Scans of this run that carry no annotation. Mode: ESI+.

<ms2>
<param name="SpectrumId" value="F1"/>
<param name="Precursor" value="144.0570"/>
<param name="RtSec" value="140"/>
<masses>77.008 91.025 103.026 105.017 115.028 117.032 128.024 129.030 142.041 144.057</masses>
<heights>11 7 13 7 24 13 19 7 8 100</heights>
</ms2>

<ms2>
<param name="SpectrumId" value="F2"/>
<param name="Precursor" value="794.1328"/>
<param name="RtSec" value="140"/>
<masses>143.050 144.057 145.061 173.086 174.089 622.029 623.031</masses>
<heights>1 100 12 93 13 30 4</heights>
</ms2>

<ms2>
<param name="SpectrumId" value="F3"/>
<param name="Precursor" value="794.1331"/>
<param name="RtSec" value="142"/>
<masses>143.048 144.057 145.060 173.086 174.090 175.038 175.091 622.028 623.029</masses>
<heights>1 100 11 82 11 2 1 28 4</heights>
</ms2>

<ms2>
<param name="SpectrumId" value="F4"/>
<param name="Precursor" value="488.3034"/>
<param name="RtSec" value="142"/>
<masses>72.049 86.067 129.078 130.061 147.090 191.051 211.091 229.101 260.181 488.305</masses>
<heights>25 46 38 36 82 37 87 47 59 100</heights>
</ms2>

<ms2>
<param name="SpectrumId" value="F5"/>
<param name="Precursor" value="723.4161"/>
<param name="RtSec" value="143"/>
<masses>86.030 131.057 145.074 217.137 249.129 375.215 475.271 479.267 623.361 723.416</masses>
<heights>11 5 9 7 6 6 9 14 13 100</heights>
</ms2>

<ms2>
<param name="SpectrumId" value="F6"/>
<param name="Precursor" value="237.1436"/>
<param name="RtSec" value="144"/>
<masses>81.014 82.022 123.066 124.069 135.067 149.085 158.074 180.070 200.087 237.143</masses>
<heights>2 1 63 5 2 3 2 1 1 100</heights>
</ms2>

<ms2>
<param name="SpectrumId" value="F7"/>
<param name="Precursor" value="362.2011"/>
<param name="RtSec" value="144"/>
<masses>83.019 84.050 86.030 101.032 131.057 145.074 149.069 217.137 244.113 261.018</masses>
<heights>17 19 100 46 55 49 26 20 20 38</heights>
</ms2>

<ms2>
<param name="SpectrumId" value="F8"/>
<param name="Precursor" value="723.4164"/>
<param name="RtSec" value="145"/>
<masses>86.030 131.056 145.074 217.137 249.129 375.215 475.271 479.267 623.360 723.416</masses>
<heights>19 9 13 10 9 9 11 19 15 100</heights>
</ms2>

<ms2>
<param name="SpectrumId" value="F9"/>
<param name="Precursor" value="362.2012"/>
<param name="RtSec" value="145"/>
<masses>83.019 86.030 101.032 114.028 131.057 132.077 145.074 149.069 217.137 261.018</masses>
<heights>24 100 55 25 77 25 51 27 23 42</heights>
</ms2>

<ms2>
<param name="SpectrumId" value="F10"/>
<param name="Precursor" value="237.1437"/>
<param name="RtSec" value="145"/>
<masses>82.021 123.066 124.069 135.067 144.057 149.084 156.059 158.074 200.089 237.143</masses>
<heights>2 78 4 3 2 3 1 5 3 100</heights>
</ms2>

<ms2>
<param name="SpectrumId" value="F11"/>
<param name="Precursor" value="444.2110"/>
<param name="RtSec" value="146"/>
<masses>86.067 116.045 129.077 201.104 309.116 310.118 312.145 341.143 342.149 400.218</masses>
<heights>20 23 22 50 65 16 34 100 30 26</heights>
</ms2>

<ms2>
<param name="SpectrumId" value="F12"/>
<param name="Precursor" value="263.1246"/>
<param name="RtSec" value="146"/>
<masses>70.033 93.040 103.027 104.028 116.044 120.055 121.059 127.007 130.042 185.079</masses>
<heights>8 1 10 1 25 100 7 2 1 1</heights>
</ms2>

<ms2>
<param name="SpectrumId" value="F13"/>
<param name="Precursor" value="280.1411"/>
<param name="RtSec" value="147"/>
<masses>84.998 86.000 86.066 91.025 120.054 136.051 144.077 148.035 221.061 280.141</masses>
<heights>100 5 9 21 17 6 13 5 7 17</heights>
</ms2>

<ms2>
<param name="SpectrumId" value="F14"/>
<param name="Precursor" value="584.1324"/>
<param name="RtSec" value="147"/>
<masses>185.078 301.016 389.052 407.062 463.054 464.059 522.129 523.130 540.141 541.140</masses>
<heights>41 55 29 25 100 38 98 39 69 26</heights>
</ms2>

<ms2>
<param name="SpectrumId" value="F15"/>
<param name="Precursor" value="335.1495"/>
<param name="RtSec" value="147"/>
<masses>96.999 110.044 120.054 126.029 129.076 144.057 156.043 174.055 175.059 317.139</masses>
<heights>6 10 10 10 7 48 27 100 9 13</heights>
</ms2>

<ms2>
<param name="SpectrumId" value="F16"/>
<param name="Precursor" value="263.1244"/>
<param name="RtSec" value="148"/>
<masses>70.034 93.040 103.026 104.030 116.044 120.055 121.059 128.048 244.052 263.124</masses>
<heights>7 3 10 2 24 100 10 2 2 4</heights>
</ms2>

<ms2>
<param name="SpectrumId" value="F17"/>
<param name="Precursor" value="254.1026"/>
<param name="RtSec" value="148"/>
<masses>180.060 181.066 194.078 208.094 209.101 210.105 226.068 236.090 238.069 254.102</masses>
<heights>3 2 1 3 26 4 1 4 2 100</heights>
</ms2>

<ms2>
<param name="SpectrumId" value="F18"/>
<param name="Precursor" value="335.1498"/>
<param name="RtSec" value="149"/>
<masses>97.001 110.044 120.055 126.030 127.010 144.057 156.043 174.055 175.061 322.129</masses>
<heights>6 8 9 12 7 31 21 100 8 7</heights>
</ms2>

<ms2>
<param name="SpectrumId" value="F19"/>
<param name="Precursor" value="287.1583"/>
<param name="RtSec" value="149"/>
<masses>70.033 116.043 144.057 158.069 174.066 175.096 181.113 182.096 228.107 287.158</masses>
<heights>45 51 35 37 100 55 55 52 67 75</heights>
</ms2>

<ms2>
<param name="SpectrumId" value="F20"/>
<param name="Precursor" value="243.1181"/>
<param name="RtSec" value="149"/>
<masses>84.014 86.066 95.057 110.043 129.041 132.076 144.055 197.107 227.069 228.075</masses>
<heights>79 100 10 11 8 24 9 10 10 8</heights>
</ms2>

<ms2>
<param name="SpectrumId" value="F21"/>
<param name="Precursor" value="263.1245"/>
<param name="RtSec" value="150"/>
<masses>70.032 93.041 103.026 116.044 120.055 121.059 144.057 188.048 219.096 263.123</masses>
<heights>8 2 12 28 100 6 3 2 2 3</heights>
</ms2>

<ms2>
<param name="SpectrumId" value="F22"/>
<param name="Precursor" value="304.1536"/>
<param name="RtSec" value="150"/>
<masses>72.048 132.056 144.057 146.037 159.070 170.039 188.051 205.079 241.082 285.110</masses>
<heights>12 9 19 36 23 17 100 14 10 12</heights>
</ms2>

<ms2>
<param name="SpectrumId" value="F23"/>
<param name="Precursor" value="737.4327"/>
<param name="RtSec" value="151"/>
<masses>86.030 145.074 475.271 479.267 489.288 493.283 623.360 637.378 719.421 737.432</masses>
<heights>14 10 6 6 6 9 6 8 8 100</heights>
</ms2>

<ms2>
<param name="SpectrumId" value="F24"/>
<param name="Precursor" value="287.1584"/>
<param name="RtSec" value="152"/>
<masses>70.033 116.044 158.071 174.066 175.098 181.113 182.097 227.121 228.106 287.158</masses>
<heights>39 43 35 75 47 49 36 35 54 100</heights>
</ms2>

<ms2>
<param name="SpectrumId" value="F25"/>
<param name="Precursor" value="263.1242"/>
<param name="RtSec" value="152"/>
<masses>70.033 103.026 116.044 120.055 144.057 170.076 182.074 199.104 201.084 263.122</masses>
<heights>8 13 23 100 10 11 5 6 5 5</heights>
</ms2>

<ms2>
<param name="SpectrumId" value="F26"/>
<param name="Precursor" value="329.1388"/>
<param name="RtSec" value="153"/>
<masses>86.067 91.025 107.022 119.023 120.055 136.051 137.055 146.037 166.064 238.070</masses>
<heights>2 12 2 17 9 100 6 2 2 2</heights>
</ms2>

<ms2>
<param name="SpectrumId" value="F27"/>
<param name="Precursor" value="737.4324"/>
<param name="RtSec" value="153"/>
<masses>86.030 145.074 187.089 302.088 457.013 622.025 637.380 734.345 735.451 737.432</masses>
<heights>21 22 11 12 12 14 11 11 29 100</heights>
</ms2>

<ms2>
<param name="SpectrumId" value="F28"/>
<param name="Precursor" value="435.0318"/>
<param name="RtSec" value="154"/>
<masses>133.003 161.001 226.046 254.041 282.039 283.042 310.036 311.039 338.032 339.034</masses>
<heights>10 11 33 11 83 19 63 11 100 21</heights>
</ms2>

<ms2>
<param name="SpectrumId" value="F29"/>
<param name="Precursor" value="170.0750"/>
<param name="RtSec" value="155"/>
<masses>115.026 128.036 130.041 142.047 144.057 154.043 155.048 167.051 168.059 170.074</masses>
<heights>21 50 34 15 19 100 69 39 63 39</heights>
</ms2>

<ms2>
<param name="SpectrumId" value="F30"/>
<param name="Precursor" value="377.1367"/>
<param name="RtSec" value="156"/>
<masses>172.066 173.069 198.048 200.063 216.059 243.072 244.074 245.077 359.125 377.137</masses>
<heights>16 2 8 6 10 100 13 2 5 32</heights>
</ms2>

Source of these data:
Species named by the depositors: Several mushrooms species
Mass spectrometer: impact HD
Study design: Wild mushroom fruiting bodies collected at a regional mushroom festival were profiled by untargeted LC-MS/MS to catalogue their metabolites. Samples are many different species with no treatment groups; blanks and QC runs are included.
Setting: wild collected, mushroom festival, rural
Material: mushroom fruiting body tissue
Extract: methanol
Title: Mount Pisgah Mushrooms 2019 Samples
MassIVE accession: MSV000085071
